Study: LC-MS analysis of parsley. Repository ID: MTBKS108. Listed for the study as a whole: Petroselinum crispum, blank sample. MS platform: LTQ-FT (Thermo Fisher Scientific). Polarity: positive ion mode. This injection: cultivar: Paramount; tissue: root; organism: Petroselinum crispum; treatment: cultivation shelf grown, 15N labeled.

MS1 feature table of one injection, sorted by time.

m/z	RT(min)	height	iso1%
421.2116	81.70	9.7e4	-
637.4363	81.70	6.3e4	-
833.6290	81.70	3.3e4	-
539.3275	81.70	2.5e4	-
518.4639	81.70	1.6e4	-
562.0724	81.70	1.5e4	-
691.2928	81.85	4.2e4	34
532.3474	81.85	1.3e4	-
515.3175	81.85	1.3e4	-
517.1854	81.92	8.2e4	-
323.1275	81.92	2.8e4	-
729.2709	81.92	2.2e4	-
478.3211	81.98	8.7e4	37
455.2880	81.98	1.9e4	-
703.3566	82.04	1.8e4	-
1249.4164	82.04	1.5e4	-
677.4440	82.24	1.5e4	-
961.2973	82.24	1.2e4	-
483.3207	82.30	1.4e5	27
956.3453	82.30	1.1e5	73
635.4191	82.30	5.5e4	39
669.4721	82.30	2.2e4	-
938.3211	82.30	2.2e4	-
565.1678	82.30	1.2e4	-
249.2053	82.30	1.1e4	-
801.2490	82.36	1.9e4	-
323.2400	82.36	1.2e4	-
381.2425	82.42	2.1e4	-
520.7109	82.42	1.3e4	-
553.2486	82.48	2.3e4	-
244.0602	82.53	5.9e4	-
651.1536	82.53	2.6e4	-
318.2054	82.53	2.2e4	-
748.6391	82.53	2.0e4	-
345.2818	82.53	1.6e4	-
565.1544	82.61	1.9e4	-
779.4459	82.67	2.9e4	-
1124.1166	82.67	2.8e4	-
325.2536	82.67	1.9e4	-
688.5310	82.75	4.7e4	-
179.0699	82.75	4.0e4	-
234.1120	82.75	4.0e4	-
194.0934	82.75	3.9e4	-
561.1949	82.75	3.5e4	-
612.6479	82.75	3.2e4	-
343.2158	82.75	3.2e4	-
675.7499	82.75	2.8e4	-
223.0963	82.75	2.7e4	-
1125.8754	82.75	2.5e4	-
1127.6337	82.75	2.4e4	-
374.2449	82.84	1.4e5	-
357.2182	82.84	9.1e4	-
341.2503	82.84	6.7e4	25
323.2338	82.84	5.6e4	-
517.7181	82.84	3.9e4	-
562.9532	82.84	3.8e4	-
750.2069	82.84	3.2e4	-
562.0735	82.84	3.0e4	-
625.2058	82.93	5.2e4	-
843.0945	82.93	3.0e4	-
613.6930	82.93	1.8e4	-
833.6203	83.00	7.5e4	69
599.3132	83.00	6.3e4	-
959.6808	83.00	3.1e4	-
677.0218	83.00	3.1e4	-
747.0895	83.00	2.7e4	-
241.1585	83.08	1.4e5	-
967.4191	83.08	3.6e4	-
518.0895	83.08	2.4e4	-
543.3176	83.16	4.3e4	-
245.1534	83.16	3.9e4	-
559.2928	83.16	2.6e4	-
259.1696	83.16	1.6e4	-
969.5946	83.24	8.3e4	45
398.2529	83.24	4.0e4	-
333.2302	83.24	2.6e4	-
271.0599	83.24	1.3e4	-
344.2216	83.32	8.2e4	-
243.1739	83.32	6.4e4	-
303.1954	83.32	5.3e4	-
326.2114	83.32	3.0e4	-
539.3255	83.32	2.2e4	-
302.2104	83.32	1.8e4	-
285.1483	83.32	1.8e4	-
956.3495	83.38	5.9e4	-
284.2007	83.38	2.8e4	-
361.2262	83.38	2.3e4	-
381.1851	83.38	2.2e4	-
381.2432	83.38	2.2e4	-
509.3341	83.38	1.8e4	-
253.1227	83.38	1.4e4	-
319.2033	83.52	2.4e4	-
637.4344	83.52	1.7e4	-
503.1682	83.59	6.9e4	-
480.2416	83.59	3.0e4	-
331.2160	83.66	1.3e5	20
454.2917	83.66	5.6e4	-
909.5704	83.72	1.1e5	44
313.2734	83.72	5.9e4	-
437.2771	83.72	1.8e4	-
345.2798	83.72	1.4e4	-
569.2437	83.72	1.1e4	-
183.1274	83.78	3.2e4	-
520.7182	83.86	1.1e4	-
312.3624	83.92	2.8e4	-
779.4528	84.07	6.0e4	-
479.2043	84.07	1.9e4	-
777.5410	84.07	1.3e4	-
595.2874	84.07	1.2e4	-
512.2710	84.07	1.1e4	-
513.2077	84.07	1.1e4	-
466.2922	84.14	6.7e4	31
343.2265	84.14	5.4e4	-
935.4778	84.14	2.0e4	-
971.5376	84.21	1.1e5	56
431.2549	84.28	5.8e4	27
517.7164	84.28	2.5e4	-
522.2840	84.28	2.1e4	-
775.5244	84.28	1.9e4	63
914.5628	84.28	1.9e4	-
879.5221	84.28	1.1e4	-
897.5241	84.36	1.3e5	48
520.3403	84.36	4.4e4	-
761.5462	84.36	2.3e4	-
433.1990	84.36	2.1e4	-
748.6420	84.36	1.7e4	-
914.5528	84.36	1.7e4	-
687.4993	84.36	1.6e4	-
505.1881	84.36	1.2e4	-
625.2066	84.42	9.8e4	37
593.2902	84.42	9.0e4	25
580.2543	84.42	2.1e4	-
743.5376	84.50	1.7e4	-
481.3052	84.56	8.9e4	26
817.4849	84.56	2.0e4	-
612.6421	84.56	1.8e4	-
869.5166	84.56	1.6e4	-
631.2455	84.56	1.3e4	-
651.1561	84.56	1.3e4	-
346.2503	84.60	7.4e4	-
692.4908	84.60	3.5e4	-
612.6493	84.60	1.7e4	-
419.2176	84.60	1.5e4	-
1107.7724	84.60	1.4e4	-
687.4870	84.60	1.3e4	-
503.1858	84.64	1.8e4	-
919.5057	84.69	2.8e4	53
751.4555	84.75	2.3e4	-
467.2900	84.75	1.9e4	-
534.3570	84.82	2.8e4	-
914.5540	84.82	2.3e4	-
771.4817	84.96	5.2e4	-
471.2470	84.96	4.9e4	-
323.2218	84.96	1.8e4	-
245.1898	85.02	4.2e4	-
263.2006	85.02	2.9e4	-
286.2160	85.02	1.9e4	-
1105.7648	85.06	4.9e4	-
747.0925	85.06	2.8e4	-
487.2194	85.06	2.3e4	-
673.2194	85.11	2.7e4	-
361.2266	85.15	6.4e4	35
1052.6568	85.15	5.2e4	120
792.4966	85.15	4.0e4	-
705.4571	85.15	3.4e4	-
748.6481	85.15	2.8e4	-
365.2563	85.15	2.6e4	-
245.1066	85.15	2.2e4	-
345.1857	85.15	1.9e4	-
345.2864	85.15	1.6e4	-
285.1975	85.20	6.5e4	-
711.4376	85.20	5.3e4	-
562.9519	85.20	4.1e4	-
962.2428	85.20	4.0e4	-
716.4160	85.20	3.9e4	-
750.2041	85.20	3.5e4	-
792.4882	85.20	3.4e4	-
815.4688	85.20	3.4e4	-
1106.7846	85.20	3.2e4	-
657.5157	85.20	2.6e4	-
518.4626	85.20	2.5e4	-
1054.1584	85.25	3.0e4	-
880.5467	85.25	2.9e4	-
481.1360	85.25	2.5e4	-
483.7226	85.25	2.2e4	-
847.0699	85.31	2.3e4	-
451.2842	85.57	1.2e5	32
286.2162	85.57	3.6e4	-
489.3723	85.57	2.9e4	-
861.5608	85.57	2.5e4	-
433.2729	85.64	3.9e4	-
176.0830	85.64	3.6e4	-
405.2165	85.64	1.7e4	-
966.0949	85.64	1.6e4	-
743.5045	85.70	1.1e5	-
207.1014	85.70	4.8e4	-
551.3367	85.70	1.9e4	-
1050.6927	85.77	1.1e5	68
1055.6505	85.77	9.3e4	70
555.2913	85.77	8.8e4	30
